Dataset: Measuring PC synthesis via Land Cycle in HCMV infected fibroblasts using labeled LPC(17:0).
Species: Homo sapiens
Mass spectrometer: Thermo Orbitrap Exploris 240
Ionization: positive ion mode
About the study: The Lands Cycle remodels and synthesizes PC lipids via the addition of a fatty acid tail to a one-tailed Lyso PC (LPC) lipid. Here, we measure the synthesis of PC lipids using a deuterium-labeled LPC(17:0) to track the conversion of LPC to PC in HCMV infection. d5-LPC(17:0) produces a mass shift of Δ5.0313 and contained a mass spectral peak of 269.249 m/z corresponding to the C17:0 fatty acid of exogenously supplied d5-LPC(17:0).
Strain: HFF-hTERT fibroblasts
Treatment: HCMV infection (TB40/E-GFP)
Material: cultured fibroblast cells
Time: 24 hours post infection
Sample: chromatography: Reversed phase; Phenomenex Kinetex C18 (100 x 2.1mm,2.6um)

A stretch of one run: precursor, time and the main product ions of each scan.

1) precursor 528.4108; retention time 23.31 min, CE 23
strong (>30%): 87.9573 119.0757 128.0777 228.9637 251.1858 268.0879 384.8903 442.8922 452.2600 488.5921

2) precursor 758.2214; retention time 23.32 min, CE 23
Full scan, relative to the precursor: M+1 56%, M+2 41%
strong (>30%): 281.0508 299.0617 355.0700 359.0274 415.0367 429.0883 503.1067
medium (5-30%): 80.9478 149.0450 167.0560 202.0510 202.0894 221.0846 225.0428 239.0951 304.1902 341.0170 758.2239

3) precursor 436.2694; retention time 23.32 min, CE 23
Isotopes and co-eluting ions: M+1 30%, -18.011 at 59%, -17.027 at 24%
strong (>30%): 88.9782 114.0977 129.9774 164.1757 202.0894 216.0810 303.3163 352.8744

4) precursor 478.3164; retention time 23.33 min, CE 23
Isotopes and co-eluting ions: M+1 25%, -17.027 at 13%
strong (>30%): 68.9191 101.9604 141.0690 208.0842 371.8398 456.9893

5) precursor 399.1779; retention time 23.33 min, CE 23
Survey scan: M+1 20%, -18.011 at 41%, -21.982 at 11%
strong (>30%): 399.1776
weak (<5%): 66.0123 73.9340 187.1844 253.7140 272.1249 354.9713

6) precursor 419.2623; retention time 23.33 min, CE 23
strong (>30%): 228.9656
medium (5-30%): 59.9425 61.0398 68.0396 77.1053 78.9312 95.9503 112.1324 172.1749 211.8284 277.8752 291.8766 317.7709 344.8443

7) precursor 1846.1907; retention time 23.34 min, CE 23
strong (>30%): 194.2065 198.6438 226.8284 228.9656 354.6758 367.2725 424.9614 460.5475 515.0692 1212.5420 1287.2268 1561.2368

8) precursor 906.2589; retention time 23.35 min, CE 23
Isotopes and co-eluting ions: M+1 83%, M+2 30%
strong (>30%): 228.9662 355.0704 429.0891
medium (5-30%): 115.8398 418.0197 856.7925

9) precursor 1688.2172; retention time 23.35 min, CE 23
strong (>30%): 159.3246 163.7862 193.7896 228.9612 232.6557 983.8969 1432.7101

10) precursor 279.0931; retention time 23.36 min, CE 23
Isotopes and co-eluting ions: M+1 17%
strong (>30%): 279.0932
medium (5-30%): 202.0893
weak (<5%): 101.1349 258.0158 264.7099

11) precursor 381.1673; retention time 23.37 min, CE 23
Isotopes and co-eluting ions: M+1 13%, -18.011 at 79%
strong (>30%): 381.1674
weak (<5%): 54.9177 67.0920 75.9477 97.0072 118.0119 217.0725 220.8640 354.2238

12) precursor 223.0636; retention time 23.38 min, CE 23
strong (>30%): 223.0636
medium (5-30%): 49.9246 96.9492 99.9335 100.1142

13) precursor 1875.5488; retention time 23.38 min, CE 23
strong (>30%): 181.3024 228.9675 262.6199 272.2840 290.6953 302.5457 327.9962 344.9323 395.3565 407.6125 628.3130 1259.3580

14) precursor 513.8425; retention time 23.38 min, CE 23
strong (>30%): 212.9007 231.2699 255.7593 503.8056 511.3574

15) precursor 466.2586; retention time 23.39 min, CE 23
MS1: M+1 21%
strong (>30%): 58.9886 228.9611 248.1234 277.8689 461.8733

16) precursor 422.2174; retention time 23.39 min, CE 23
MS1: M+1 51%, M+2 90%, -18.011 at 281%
strong (>30%): 65.9874 228.9657 232.2054

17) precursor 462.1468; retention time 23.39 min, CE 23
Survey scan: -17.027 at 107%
strong (>30%): 80.0559 84.1068 88.0681 205.8301

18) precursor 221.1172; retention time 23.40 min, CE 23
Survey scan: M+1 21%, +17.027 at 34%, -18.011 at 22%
strong (>30%): 221.1171
medium (5-30%): 90.9768 137.0288

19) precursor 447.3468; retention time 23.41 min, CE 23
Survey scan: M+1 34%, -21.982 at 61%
strong (>30%): 75.0007 100.0927 106.9492 107.0603 156.0148 178.8864 202.0893 228.9678 255.2319

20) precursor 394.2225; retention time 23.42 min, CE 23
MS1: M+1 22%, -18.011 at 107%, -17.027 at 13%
strong (>30%): 202.0776 228.9646
medium (5-30%): 68.9744 84.1003 91.0936 109.0485 133.9251

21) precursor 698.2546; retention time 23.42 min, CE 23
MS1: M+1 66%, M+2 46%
strong (>30%): 202.0779
medium (5-30%): 137.1569 228.9713 239.0947 273.1194 322.2637

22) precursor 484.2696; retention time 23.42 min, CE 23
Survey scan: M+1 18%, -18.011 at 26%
strong (>30%): 202.0781 484.2753
medium (5-30%): 79.0949 147.1294 237.2565 354.3146

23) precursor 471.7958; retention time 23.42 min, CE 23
strong (>30%): 202.0779
medium (5-30%): 72.9468 228.9657

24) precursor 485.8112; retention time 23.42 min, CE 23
strong (>30%): 202.0774
medium (5-30%): 52.7852 62.0919 70.6666 74.0969 83.2738 94.5061 94.6087 144.5333 145.2870 150.2789 179.3930 183.5546 224.4898

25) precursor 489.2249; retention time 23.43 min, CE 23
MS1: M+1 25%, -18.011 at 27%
strong (>30%): 489.2252
medium (5-30%): 89.8708 202.0772 204.0341 228.9667 277.2998

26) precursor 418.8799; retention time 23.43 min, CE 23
strong (>30%): 202.0780
medium (5-30%): 71.0832 74.9104 107.1357 108.9752 203.0833 228.9697 255.8874 397.2148

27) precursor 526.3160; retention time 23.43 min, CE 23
strong (>30%): 202.0777
medium (5-30%): 80.7667 86.1556 121.4814 122.4551 133.3540 210.7807 501.8896

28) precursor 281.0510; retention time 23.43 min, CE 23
strong (>30%): 202.0779 281.0520
medium (5-30%): 198.8851 233.0726

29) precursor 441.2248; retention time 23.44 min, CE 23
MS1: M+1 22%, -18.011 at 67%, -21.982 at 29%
strong (>30%): 441.2246
medium (5-30%): 202.0784
weak (<5%): 63.9211 78.8893 139.0958 228.9678 381.2825 399.3139

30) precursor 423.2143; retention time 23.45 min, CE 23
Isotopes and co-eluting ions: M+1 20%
strong (>30%): 202.0780 423.2139
medium (5-30%): 91.0186 203.0837 228.9681

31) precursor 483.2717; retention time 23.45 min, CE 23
strong (>30%): 202.0777 483.2718
medium (5-30%): 80.0214 106.9581 112.0449 194.9399 207.2183 207.8345 210.1883 378.1977

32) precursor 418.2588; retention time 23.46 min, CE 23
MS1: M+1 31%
strong (>30%): 50.7619 60.0862 65.2391 67.3630 77.4535 110.7965 111.7210 134.8321 140.3972 149.7853 228.9684 258.3672

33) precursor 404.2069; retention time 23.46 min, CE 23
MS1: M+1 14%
strong (>30%): 63.9520 88.9781 128.9751 151.9318 228.9724 325.2177 355.1302 376.2836

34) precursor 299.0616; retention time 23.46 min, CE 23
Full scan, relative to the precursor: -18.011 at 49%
strong (>30%): 67.0907 93.0923 97.9010 225.1280

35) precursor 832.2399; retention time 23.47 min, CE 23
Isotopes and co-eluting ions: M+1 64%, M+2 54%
strong (>30%): 299.0620 355.0698
medium (5-30%): 124.8813 190.7897 214.2586 221.0850 239.0953 281.0513 287.9272 415.0367 429.0890 450.0024 489.0518 503.1077 548.8224

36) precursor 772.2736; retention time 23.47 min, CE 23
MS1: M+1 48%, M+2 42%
strong (>30%): 168.0173 222.1179 228.9616 288.3196 295.1031 303.9385 400.9852 695.3823

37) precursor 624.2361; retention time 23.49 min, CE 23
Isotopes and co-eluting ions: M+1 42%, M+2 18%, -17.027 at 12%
strong (>30%): 103.8694 125.1224 167.1856 228.9660 295.2878

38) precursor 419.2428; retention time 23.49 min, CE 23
strong (>30%): 101.8992 130.1671 132.9148 202.0894

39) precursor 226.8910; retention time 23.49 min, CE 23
strong (>30%): 51.5968 83.3961 96.4941 111.7086 145.7022 226.8911

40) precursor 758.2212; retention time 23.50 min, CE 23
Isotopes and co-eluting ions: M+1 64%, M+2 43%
strong (>30%): 281.0504 299.0616 355.0700 415.0362 429.0881 503.1072
medium (5-30%): 97.9790 149.0452 155.9852 167.0561 221.0852 225.0435 228.9666 239.0952 295.1023 341.0175 359.0289 475.0035

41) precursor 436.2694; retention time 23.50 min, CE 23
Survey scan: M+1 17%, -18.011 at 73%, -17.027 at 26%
strong (>30%): 79.9863 90.9907 92.9416 203.8156 288.9475 345.2438

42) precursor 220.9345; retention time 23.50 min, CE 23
strong (>30%): 90.9766
medium (5-30%): 53.0368 203.0637

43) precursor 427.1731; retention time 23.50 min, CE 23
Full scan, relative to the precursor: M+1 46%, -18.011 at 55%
strong (>30%): 202.0893 427.1721
medium (5-30%): 97.8547 165.9567 254.1229 315.9124 330.1632

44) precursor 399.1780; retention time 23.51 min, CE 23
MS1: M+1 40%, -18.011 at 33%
strong (>30%): 399.1777
weak (<5%): 88.1110 92.0296 214.0974 228.9657 301.0765 315.7125 362.3782

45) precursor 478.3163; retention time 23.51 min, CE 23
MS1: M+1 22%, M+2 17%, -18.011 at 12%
strong (>30%): 82.0226 112.1021 183.9721 300.1310 356.7127 463.0517

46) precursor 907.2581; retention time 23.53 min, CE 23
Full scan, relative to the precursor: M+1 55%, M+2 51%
strong (>30%): 104.0695 107.9669 228.9680 241.0562 355.0713 438.4487 803.8139

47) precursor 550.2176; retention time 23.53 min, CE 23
strong (>30%): 80.0085 89.0690 99.1054 159.9482 224.0019 333.2263 477.4825

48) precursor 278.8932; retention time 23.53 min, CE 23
strong (>30%): 61.9904 113.0346 227.1048

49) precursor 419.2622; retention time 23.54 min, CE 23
strong (>30%): 91.0562 100.1366 156.9553 228.9699 326.7751 346.2097 346.9355 384.4664

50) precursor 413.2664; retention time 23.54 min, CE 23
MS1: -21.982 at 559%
strong (>30%): 413.2667
medium (5-30%): 59.3485 77.4078 105.4539 150.3869 168.3266 172.5285 175.7369 307.2873 318.4008

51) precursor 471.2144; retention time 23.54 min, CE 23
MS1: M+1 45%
strong (>30%): 88.9781 202.0893 471.2136
medium (5-30%): 78.9648 88.9320 108.8756 122.9139 176.1292 202.1591 288.9847 410.2800

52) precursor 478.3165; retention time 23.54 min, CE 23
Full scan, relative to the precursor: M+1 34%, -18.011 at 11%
strong (>30%): 59.0397 88.9781 118.9735 228.9640 320.2081 333.7394 372.7546 384.0113

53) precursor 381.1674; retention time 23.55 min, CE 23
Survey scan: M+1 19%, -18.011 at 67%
strong (>30%): 381.1674
medium (5-30%): 74.0836 92.1197 182.0048 192.1693 202.0894 236.7328

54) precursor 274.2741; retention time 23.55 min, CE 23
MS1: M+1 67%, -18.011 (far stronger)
strong (>30%): 274.2738
medium (5-30%): 179.8313 214.2298 225.0192 228.9684 270.8287

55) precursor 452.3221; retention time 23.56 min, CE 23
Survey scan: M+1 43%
strong (>30%): 55.9332 75.1100 88.9233 97.0812 98.9978 167.0579 402.9702

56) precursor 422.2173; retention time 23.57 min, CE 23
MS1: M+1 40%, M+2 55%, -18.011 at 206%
strong (>30%): 50.5623 51.1930 59.9499 64.3798 79.8489 84.9771 92.6307 122.5934 213.2433 216.3921 291.5891

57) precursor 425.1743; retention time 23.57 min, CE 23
strong (>30%): 134.9706 425.1743
medium (5-30%): 107.1382 161.0693

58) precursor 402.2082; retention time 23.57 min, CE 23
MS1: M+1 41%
strong (>30%): 228.9711
medium (5-30%): 146.9887 191.1103 214.8070 251.9380 302.2901 312.0801

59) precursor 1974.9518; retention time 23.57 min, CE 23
strong (>30%): 151.1364 166.8770 168.3069 187.3433 192.5945 265.7499 265.7701 278.2727 285.8878 515.2453 864.1304 880.1839 883.4788 1029.8209 1208.3326 1571.7943 1662.1376

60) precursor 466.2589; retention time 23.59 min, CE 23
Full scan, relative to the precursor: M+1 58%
strong (>30%): 52.9423 65.9190 137.0772 174.9187 202.0894 266.7379 271.7356 332.2155

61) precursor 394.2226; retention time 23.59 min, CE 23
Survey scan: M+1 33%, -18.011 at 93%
strong (>30%): 84.9109 113.1154 152.9692 174.1454 176.9982 200.9422 222.1458 228.9635 385.1986

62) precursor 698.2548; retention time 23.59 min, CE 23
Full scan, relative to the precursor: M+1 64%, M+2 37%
strong (>30%): 74.8969 91.0642 202.0893 272.9329 285.1992 454.0653 624.3693

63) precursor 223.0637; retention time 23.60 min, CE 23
strong (>30%): 223.0639
medium (5-30%): 63.0572 100.0343 122.0575

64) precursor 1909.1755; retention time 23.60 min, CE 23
strong (>30%): 163.9511 191.1433 247.4828 398.6241 460.1261 592.9638 969.0690 1174.1805

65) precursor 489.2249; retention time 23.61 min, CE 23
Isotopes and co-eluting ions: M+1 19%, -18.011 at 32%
strong (>30%): 489.2249
medium (5-30%): 80.0627 293.1067 304.9554 467.4175
weak (<5%): 52.9960 228.9721

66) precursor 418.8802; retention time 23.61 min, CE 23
strong (>30%): 202.0893 228.9626
medium (5-30%): 57.9913 60.0854 83.0630 88.9664

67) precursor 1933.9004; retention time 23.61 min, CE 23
strong (>30%): 151.9873 153.5215 165.3117 170.3801 185.6680 187.2831 202.0894 228.9627 266.1535 401.4289 557.9787 648.6902 1179.2261 1266.5114 1320.9572 1598.8571 1611.8282

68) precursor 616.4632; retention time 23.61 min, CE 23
strong (>30%): 89.0599 96.0959 118.1215 144.9443 202.0893 228.9574 228.9730 277.1632 286.1733 346.0386 441.4246
medium (5-30%): 170.1814

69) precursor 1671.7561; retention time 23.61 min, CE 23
strong (>30%): 202.2588 244.2971 249.2629 568.7291 686.7936 856.6944 1128.5825 1429.1210 1466.9263

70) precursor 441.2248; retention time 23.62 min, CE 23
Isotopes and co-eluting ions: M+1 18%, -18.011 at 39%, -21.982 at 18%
strong (>30%): 441.2242
weak (<5%): 115.8465 137.8359 408.6719 415.5020

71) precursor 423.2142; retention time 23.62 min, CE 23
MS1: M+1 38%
strong (>30%): 423.2142
medium (5-30%): 142.8447

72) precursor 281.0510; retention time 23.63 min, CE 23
strong (>30%): 202.0894 224.9333 228.9623 274.2310 281.0509
medium (5-30%): 86.0351 184.9123

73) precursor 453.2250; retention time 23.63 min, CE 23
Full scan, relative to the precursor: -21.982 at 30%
strong (>30%): 203.0704 453.2241
medium (5-30%): 65.0576 68.0418 79.8824 159.0825 182.8721 297.8017 339.9304 407.3011

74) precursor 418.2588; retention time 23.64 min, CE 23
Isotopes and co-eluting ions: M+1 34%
strong (>30%): 91.0875 119.0558 132.8752 202.0895 228.9642 246.1230 395.7217
